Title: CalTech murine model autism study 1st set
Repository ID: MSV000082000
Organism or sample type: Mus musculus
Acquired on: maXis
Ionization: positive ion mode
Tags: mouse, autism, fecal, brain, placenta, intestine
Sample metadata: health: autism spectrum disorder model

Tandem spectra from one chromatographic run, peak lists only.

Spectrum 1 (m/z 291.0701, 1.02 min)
110.9999 : 73
133.0989 : 100
136.9346 : 70
157.0990 : 52
159.0276 : 1000
160.0762 : 82
194.9454 : 67
202.9660 : 61
203.1820 : 64
223.1439 : 73
226.9451 : 124
227.1637 : 73
229.0690 : 61
236.9302 : 136
245.1143 : 70
250.2317 : 33
264.0448 : 100
281.8987 : 61
291.0674 : 739

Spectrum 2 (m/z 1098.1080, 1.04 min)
137.0461 : 102
159.0278 : 53
160.0765 : 1000
161.0792 : 179
162.0781 : 39
177.1036 : 755
178.1057 : 130
291.0572 : 33
298.9157 : 50
564.1651 : 36
600.5117 : 31
612.9517 : 61
633.9594 : 36
734.0861 : 31
786.1530 : 31
789.9943 : 50
810.8125 : 34
850.7350 : 34
853.5438 : 56
858.3190 : 39
880.0303 : 39
918.6500 : 33
922.0188 : 107
932.5270 : 41
943.4941 : 33
1003.9144 : 36
1007.5026 : 34
1008.7585 : 33

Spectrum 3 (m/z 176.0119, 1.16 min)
84.9597 : 165
87.0456 : 91
98.9765 : 91
101.0011 : 107
107.0024 : 144
107.0555 : 45
114.9485 : 78
116.0048 : 387
125.0098 : 119
126.0109 : 140
128.9508 : 91
130.9792 : 107
141.9849 : 128
146.0091 : 1000
147.0051 : 70
148.9690 : 82
149.0242 : 82
150.0140 : 140
152.9553 : 123
156.0087 : 156
157.1223 : 78
158.0040 : 136
158.1251 : 91
160.0735 : 243
162.9663 : 123
166.9865 : 123

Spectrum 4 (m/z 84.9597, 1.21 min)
84.0806 : 129
84.9584 : 1000
85.0169 : 55

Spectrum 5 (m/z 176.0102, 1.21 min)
98.9735 : 112
114.9741 : 76
115.9528 : 44
116.0077 : 128
119.0483 : 128
125.0046 : 88
126.9562 : 120
130.0055 : 124
130.9609 : 112
131.9734 : 100
132.9449 : 64
133.9574 : 116
137.9954 : 108
146.0092 : 1000
147.0024 : 132
148.9823 : 80
150.9655 : 88
156.9688 : 140
158.0049 : 256
160.0683 : 132
165.0089 : 128
167.0246 : 72

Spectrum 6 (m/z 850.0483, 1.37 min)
248.9087 : 79
275.1601 : 87
350.8415 : 72
357.9414 : 76
381.9330 : 151
425.9741 : 91
540.0046 : 79
543.9637 : 253
554.3746 : 83
563.9742 : 64
583.9621 : 68
619.5193 : 128
655.9810 : 162
656.9901 : 76
675.9750 : 121
678.9361 : 83
679.3729 : 83
695.9758 : 72
701.8527 : 208
748.1458 : 76
777.2487 : 83
793.5810 : 72
807.5787 : 208
807.8982 : 109
807.9976 : 1000
808.9949 : 241
843.0956 : 68
850.0456 : 766

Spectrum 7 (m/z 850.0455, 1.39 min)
170.0458 : 49
232.9191 : 45
261.9614 : 65
351.8730 : 53
359.9307 : 35
426.9468 : 49
449.9726 : 58
481.9882 : 38
523.8815 : 42
537.0358 : 56
563.9661 : 35
579.9443 : 38
580.1238 : 64
618.9274 : 64
655.9798 : 40
669.3623 : 45
674.9088 : 36
675.9880 : 33
732.8441 : 33
770.7513 : 35
780.5203 : 35
780.5997 : 51
796.4789 : 33
808.0023 : 1000
808.4917 : 65
809.0035 : 125
809.9811 : 49
850.0388 : 218

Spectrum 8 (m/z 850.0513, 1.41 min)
159.0273 : 49
212.9122 : 52
245.9390 : 52
266.9262 : 52
320.9258 : 69
344.9255 : 58
369.9583 : 54
409.0393 : 56
450.2515 : 65
451.9684 : 52
471.9668 : 49
483.7825 : 52
504.9564 : 54
523.9714 : 56
534.8683 : 62
543.9036 : 52
543.9479 : 99
583.9661 : 54
655.9305 : 77
655.9933 : 82
675.9653 : 67
675.9994 : 88
676.9778 : 54
733.7557 : 58
807.8523 : 69
807.9965 : 1000
808.9981 : 264
850.0582 : 432

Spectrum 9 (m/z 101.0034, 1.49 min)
88.0219 : 120
97.0310 : 98
101.0031 : 1000

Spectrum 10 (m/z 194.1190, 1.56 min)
79.0191 : 96
98.0617 : 114
115.0142 : 175
117.9145 : 114
134.9910 : 109
135.0463 : 175
147.9911 : 87
166.9573 : 105
166.9875 : 210
169.0205 : 83
174.9862 : 74
183.9148 : 79
184.0868 : 52
186.1348 : 122
188.0168 : 92
194.1195 : 1000

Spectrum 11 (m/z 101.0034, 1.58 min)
79.0166 : 85
88.0233 : 318
97.0283 : 150
101.0031 : 1000

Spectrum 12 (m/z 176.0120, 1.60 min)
98.9748 : 61
106.9948 : 77
116.0053 : 106
119.0480 : 173
125.0081 : 179
130.0504 : 83
132.9518 : 67
135.0745 : 80
146.0078 : 1000
152.9372 : 103
153.0034 : 122
157.1208 : 74
157.9834 : 38
158.9711 : 58
159.0512 : 70
170.9810 : 67

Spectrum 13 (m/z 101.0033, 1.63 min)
79.0181 : 132
84.0795 : 39
86.0043 : 35
88.0237 : 216
89.0261 : 60
90.9500 : 40
95.0102 : 114
95.0696 : 42
97.0285 : 202
98.9827 : 25
101.0031 : 1000

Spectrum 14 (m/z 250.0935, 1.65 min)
105.0703 : 54
118.9211 : 56
121.0440 : 45
136.0604 : 863
137.0629 : 49
159.0697 : 54
162.9701 : 58
164.9696 : 72
171.0990 : 52
172.0691 : 52
188.9223 : 38
188.9701 : 49
189.1291 : 97
198.9807 : 45
198.9984 : 45
204.0784 : 43
207.0365 : 45
208.9587 : 43
209.9451 : 61
213.1198 : 70
223.9048 : 40
228.9851 : 34
229.9231 : 38
231.0958 : 43
232.1201 : 58
237.0381 : 36
247.1317 : 81
250.0920 : 1000

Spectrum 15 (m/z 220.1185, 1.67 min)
79.0236 : 133
85.0670 : 185
95.0637 : 78
103.0775 : 166
112.1106 : 62
116.0322 : 65
124.1150 : 71
134.9529 : 49
137.0434 : 75
152.9685 : 68
159.0081 : 55
159.0860 : 71
162.0803 : 52
162.9736 : 78
163.0732 : 62
175.1193 : 71
176.9830 : 62
178.9449 : 68
184.0945 : 221
196.9602 : 422
197.9511 : 65
202.1014 : 146
203.1061 : 81
204.9794 : 65
214.1298 : 68
215.9538 : 45
220.1167 : 1000

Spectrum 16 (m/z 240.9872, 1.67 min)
81.0688 : 104
84.9567 : 89
98.9733 : 82
99.9871 : 97
102.0608 : 126
120.0841 : 104
134.0971 : 164
147.0541 : 112
162.0328 : 78
162.9748 : 223
163.1005 : 74
166.0831 : 100
170.9652 : 130
176.9806 : 93
180.9818 : 1000
181.9885 : 45
192.0415 : 86
198.9941 : 379
199.0283 : 45
205.0357 : 100
218.9698 : 41

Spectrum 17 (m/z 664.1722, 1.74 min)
130.0340 : 174
144.0666 : 120
175.1103 : 120
177.0316 : 448
184.0979 : 187
185.0303 : 133
204.0780 : 120
214.0766 : 125
216.0326 : 141
246.0146 : 129
259.1091 : 141
275.9148 : 149
293.0898 : 249
348.1091 : 141
432.0849 : 129
437.1515 : 543
438.1534 : 158
493.8292 : 125
498.8523 : 137
503.1534 : 137
517.2354 : 133
525.7537 : 133
553.1559 : 133
566.1871 : 809
567.2041 : 336
618.2289 : 133
662.3137 : 125
664.1682 : 1000

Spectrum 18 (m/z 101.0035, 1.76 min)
79.0194 : 119
88.0216 : 224
90.0250 : 69
97.0294 : 305
101.0033 : 1000

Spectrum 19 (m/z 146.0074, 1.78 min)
107.0016 : 121
113.9872 : 131
116.0042 : 465
118.0658 : 1000
122.0139 : 141
123.9937 : 768
134.9183 : 116
146.0090 : 253

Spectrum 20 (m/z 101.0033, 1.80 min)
76.9925 : 58
79.0198 : 153
85.9974 : 86
88.0128 : 72
88.0236 : 123
88.9704 : 56
89.0084 : 53
95.0079 : 200
97.0293 : 379
101.0027 : 1000

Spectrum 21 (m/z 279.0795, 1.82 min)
86.0104 : 26
100.0239 : 21
132.0111 : 599
133.0142 : 31
133.0518 : 38
134.0590 : 49
146.0263 : 137
146.0595 : 126
146.0985 : 23
147.0948 : 21
148.0477 : 28
148.0760 : 1000
149.0794 : 125
160.0776 : 60
173.0291 : 98
174.0106 : 20
174.0811 : 105
175.0903 : 30
190.0315 : 412
191.0365 : 64
191.9433 : 21
192.0477 : 115
199.0823 : 29
216.0504 : 48
222.0379 : 20
253.0920 : 21
256.0907 : 23
279.0779 : 724

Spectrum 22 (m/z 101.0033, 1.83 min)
79.0203 : 165
83.0856 : 35
87.9554 : 49
88.0249 : 112
95.0042 : 66
97.0227 : 132
101.0036 : 1000

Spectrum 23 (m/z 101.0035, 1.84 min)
79.0138 : 131
86.9968 : 62
88.0236 : 750
95.0086 : 78
97.0285 : 337
97.9905 : 72
101.0032 : 1000

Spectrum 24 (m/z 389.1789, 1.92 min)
79.0209 : 52
80.0480 : 53
86.0979 : 139
114.0665 : 73
133.0882 : 78
136.0760 : 50
156.9318 : 48
163.1072 : 132
176.0742 : 48
216.9876 : 73
226.0731 : 48
232.9423 : 67
232.9915 : 63
244.1670 : 83
248.9732 : 53
254.1632 : 97
270.0423 : 50
276.1486 : 50
294.1641 : 58
304.1801 : 50
313.2076 : 50
324.6685 : 62
334.8513 : 60
365.1640 : 55
374.1338 : 57
381.1896 : 65
387.1839 : 57
389.1772 : 1000

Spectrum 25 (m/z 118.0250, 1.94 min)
108.0001 : 650
111.9685 : 383
116.0055 : 1000

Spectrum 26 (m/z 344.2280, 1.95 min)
86.0973 : 122
90.0645 : 64
105.0343 : 55
110.0722 : 51
148.0599 : 49
163.0711 : 79
173.1346 : 64
177.1102 : 64
187.1109 : 73
195.0988 : 51
206.0133 : 55
227.1195 : 51
228.1330 : 51
237.0701 : 64
238.0978 : 58
243.1343 : 53
257.1585 : 60
276.1682 : 51
277.1351 : 53
284.2761 : 53
285.1707 : 58
314.2237 : 53
327.1048 : 68
327.1542 : 122
327.1990 : 1000
328.2028 : 239
336.1620 : 87
337.8039 : 51

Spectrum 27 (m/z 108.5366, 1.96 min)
86.0050 : 1000
90.9486 : 384
95.0099 : 370
96.0069 : 288
98.0147 : 370

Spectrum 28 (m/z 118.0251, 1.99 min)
87.0023 : 345
95.0077 : 168
99.0430 : 311
108.0433 : 387
113.9645 : 210
116.0043 : 1000
116.1568 : 185
118.0259 : 193

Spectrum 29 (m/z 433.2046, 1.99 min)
75.0720 : 67
79.0205 : 37
104.0578 : 37
107.0481 : 38
129.0999 : 56
132.1127 : 43
133.0612 : 37
162.0593 : 41
166.0129 : 57
207.1280 : 45
222.1061 : 56
226.0574 : 40
236.1319 : 40
241.1124 : 54
253.1579 : 48
272.0526 : 78
276.0575 : 51
295.8351 : 49
331.0713 : 45
354.8624 : 38
364.0452 : 38
374.8539 : 41
383.2171 : 40
387.7181 : 45
394.0860 : 40
395.0375 : 43
418.7003 : 48
433.2021 : 1000

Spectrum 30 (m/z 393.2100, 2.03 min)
86.0986 : 60
101.0744 : 77
106.0652 : 73
114.0545 : 132
132.0474 : 62
133.0708 : 75
159.0609 : 60
160.0400 : 64
163.0814 : 62
202.0325 : 73
203.0957 : 117
238.0855 : 62
302.1434 : 84
317.0182 : 66
317.1067 : 62
334.7057 : 66
335.1088 : 68
337.2057 : 73
354.1984 : 71
355.1793 : 77
369.2134 : 71
373.2035 : 60
376.1213 : 88
383.1705 : 104
390.6714 : 68
390.9099 : 66
390.9999 : 62
393.2099 : 1000

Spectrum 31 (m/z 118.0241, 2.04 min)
116.0055 : 1000
116.1062 : 253
118.0273 : 343

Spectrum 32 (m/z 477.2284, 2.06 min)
104.0529 : 84
110.0747 : 60
120.0815 : 70
129.1024 : 150
130.0474 : 92
133.0915 : 60
136.0618 : 108
169.0454 : 68
182.0502 : 68
182.1359 : 64
188.1155 : 66
201.0889 : 86
252.0410 : 76
294.1550 : 72
300.9442 : 64
305.1829 : 66
318.1125 : 64
323.1822 : 84
341.2130 : 66
346.1026 : 62
353.1296 : 76
355.2090 : 74
364.1440 : 76
394.1866 : 64
441.0245 : 64
474.2567 : 72
475.2124 : 82
477.2292 : 1000

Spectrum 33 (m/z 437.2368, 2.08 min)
79.0190 : 91
114.0541 : 287
125.0669 : 88
126.0557 : 91
133.0947 : 109
136.0821 : 91
136.9732 : 91
145.0603 : 142
157.1017 : 142
161.0467 : 133
161.0892 : 227
173.0245 : 91
173.0934 : 139
175.1122 : 94
200.1383 : 100
229.1366 : 106
231.1199 : 103
257.1190 : 160
262.1400 : 97
307.0358 : 91
364.7107 : 103
393.8625 : 130
398.1535 : 91
421.9218 : 106
425.2083 : 100
431.4695 : 106
432.8873 : 109
437.2328 : 1000

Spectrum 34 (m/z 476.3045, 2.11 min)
81.0199 : 180
89.0591 : 395
129.1020 : 250
132.1030 : 162
133.0630 : 149
169.0194 : 149
169.0993 : 232
177.1100 : 145
182.1411 : 162
195.0798 : 140
201.1254 : 259
223.0635 : 145
229.1041 : 149
235.1124 : 189
246.9400 : 140
272.9726 : 167
300.1145 : 215
309.1719 : 140
341.1707 : 180
367.9923 : 145
371.1500 : 189
415.2510 : 162
456.6793 : 145
459.2812 : 456
467.2492 : 167
473.2476 : 250
473.6894 : 228
476.3062 : 1000

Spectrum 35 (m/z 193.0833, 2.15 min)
86.0965 : 151
105.0085 : 250
107.0720 : 72
114.0968 : 217
122.0352 : 191
133.0606 : 250
135.0425 : 263
139.9999 : 151
147.0220 : 138
147.1178 : 151
153.0124 : 151
170.0659 : 257
175.8392 : 211
176.1096 : 92
184.0180 : 243
193.0820 : 1000

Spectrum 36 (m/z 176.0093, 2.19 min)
87.9450 : 90
91.0554 : 46
98.9770 : 243
106.9998 : 82
116.0066 : 221
128.9524 : 68
136.9988 : 76
146.0077 : 1000
147.0317 : 74
152.0076 : 74
158.0663 : 93

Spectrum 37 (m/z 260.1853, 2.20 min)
85.0281 : 653
121.0682 : 83
121.0810 : 76
132.9415 : 80
134.9569 : 70
136.9541 : 131
161.0887 : 73
162.9755 : 111
163.1141 : 83
168.0688 : 102
171.0434 : 61
172.9830 : 89
183.0348 : 83
183.0662 : 57
184.0248 : 51
196.9458 : 35
199.0075 : 57
199.0569 : 118
199.9249 : 54
201.1172 : 143
206.1149 : 131
206.1747 : 108
212.9873 : 121
218.0379 : 96
237.9887 : 35
260.1840 : 1000

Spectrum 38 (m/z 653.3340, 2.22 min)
86.0975 : 43
89.0639 : 71
129.1015 : 49
133.0843 : 86
136.0795 : 49
137.0591 : 30
140.0855 : 29
146.0655 : 33
167.1325 : 29
169.1024 : 31
177.1086 : 45
185.0795 : 31
221.1434 : 31
355.7740 : 31
378.6816 : 30
379.1851 : 30
386.1710 : 34
403.0426 : 36
443.2403 : 31
497.1129 : 35
509.9870 : 32
568.4983 : 35
635.3965 : 33
641.3198 : 42
644.3461 : 34
649.8427 : 45
651.3386 : 40
653.3337 : 1000

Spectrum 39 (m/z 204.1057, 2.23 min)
121.0475 : 64
123.1152 : 95
138.0516 : 67
145.0976 : 107
147.0654 : 95
147.0891 : 83
149.9843 : 70
152.9889 : 92
158.1029 : 61
161.0506 : 43
161.0937 : 162
162.1002 : 144
162.9727 : 55
163.0000 : 83
163.1064 : 67
166.0429 : 147
176.9672 : 141
180.9878 : 239
182.9817 : 83
185.1126 : 89
187.0806 : 315
188.0505 : 89
188.0808 : 80
189.0630 : 98
198.9784 : 83
199.0017 : 144
204.1071 : 1000

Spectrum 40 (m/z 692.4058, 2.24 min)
86.0920 : 140
133.0888 : 259
155.0684 : 156
161.1322 : 152
169.1302 : 161
177.1138 : 202
187.1410 : 140
195.0482 : 173
213.1244 : 181
227.1023 : 169
376.7223 : 148
412.2522 : 140
429.1078 : 156
463.1666 : 148
518.1937 : 165
522.3007 : 247
535.8092 : 140
538.2079 : 144
576.1392 : 169
592.7459 : 144
644.3682 : 140
662.6229 : 144
675.3932 : 214
676.3891 : 140
689.3663 : 243
689.6736 : 144
690.3419 : 193
692.4067 : 1000

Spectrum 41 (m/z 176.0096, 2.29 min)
79.0199 : 76
85.0661 : 70
119.0487 : 94
125.0113 : 111
125.0759 : 50
125.1308 : 32
130.0089 : 73
137.0040 : 161
145.9770 : 82
146.0071 : 1000
147.0045 : 53
152.9881 : 82
154.0486 : 53
158.0012 : 88
160.0883 : 109
173.0404 : 91

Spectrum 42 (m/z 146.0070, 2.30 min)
84.0825 : 104
89.9396 : 92
116.0059 : 270
116.9949 : 80
118.0648 : 166
122.0193 : 448
122.9908 : 131
123.9933 : 240
125.0126 : 77
125.8921 : 53
127.0918 : 56
134.9976 : 59
146.0076 : 1000

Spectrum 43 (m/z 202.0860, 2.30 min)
105.0370 : 64
123.1194 : 82
124.0310 : 103
125.0341 : 89
134.0588 : 196
135.0611 : 82
146.0542 : 100
150.9428 : 53
160.0734 : 75
160.9660 : 68
162.9712 : 82
174.0939 : 50
175.0227 : 71
179.0176 : 82
188.9689 : 60
199.0042 : 125
200.1019 : 117
202.0854 : 1000

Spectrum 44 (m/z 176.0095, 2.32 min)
97.9684 : 64
116.0042 : 543
125.0113 : 221
132.0039 : 132
134.9773 : 54
137.0010 : 239
141.0025 : 100
146.0071 : 1000
147.0050 : 111
162.0615 : 121
164.0188 : 104
173.0615 : 114

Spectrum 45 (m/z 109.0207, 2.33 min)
77.9996 : 350
86.0061 : 570
87.0050 : 1000
88.0229 : 400
95.0042 : 350
96.0137 : 590
97.9955 : 220
98.0150 : 280
104.0244 : 190
106.9996 : 360
109.0191 : 270

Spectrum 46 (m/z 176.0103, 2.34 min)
79.0218 : 46
106.9976 : 62
116.0067 : 155
121.0903 : 56
125.0117 : 147
130.9989 : 58
132.9989 : 60
133.0317 : 62
134.0144 : 52
134.9792 : 56
137.0148 : 58
141.0573 : 52
141.9586 : 39
145.1208 : 77
146.0093 : 1000
166.0601 : 50
170.9694 : 46

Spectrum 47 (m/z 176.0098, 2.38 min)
111.1125 : 46
115.9775 : 51
116.0063 : 545
119.0480 : 70
125.0065 : 70
129.9811 : 68
130.0670 : 81
133.1094 : 41
137.0034 : 57
146.0068 : 1000
147.0048 : 106
147.0488 : 33
149.0101 : 79
149.0491 : 76
153.0259 : 65
156.0057 : 87
159.1182 : 106
167.0307 : 68

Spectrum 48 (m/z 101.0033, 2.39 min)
79.0191 : 125
80.0078 : 125
82.0639 : 72
85.0677 : 155
88.0226 : 583
89.0145 : 125
97.0303 : 599
97.9197 : 167
98.0030 : 99
101.0030 : 1000

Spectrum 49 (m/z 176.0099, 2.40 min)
95.0103 : 163
97.0989 : 127
106.9997 : 127
116.0076 : 127
117.0046 : 273
117.0269 : 94
125.0127 : 290
129.0722 : 176
130.0870 : 65
140.1173 : 78
146.0053 : 1000
147.0139 : 233
147.0404 : 53

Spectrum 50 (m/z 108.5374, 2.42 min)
87.0036 : 898
95.0119 : 409
96.0106 : 1000
105.0169 : 375

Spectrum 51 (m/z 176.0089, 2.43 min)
99.0824 : 48
106.9851 : 90
106.9999 : 68
116.0075 : 160
119.0508 : 60
125.0101 : 178
131.9518 : 50
132.0029 : 68
132.9573 : 53
136.9994 : 60
145.9834 : 90
146.0076 : 1000
147.0014 : 48
152.9914 : 53
155.0116 : 70
157.1210 : 50
164.9886 : 43
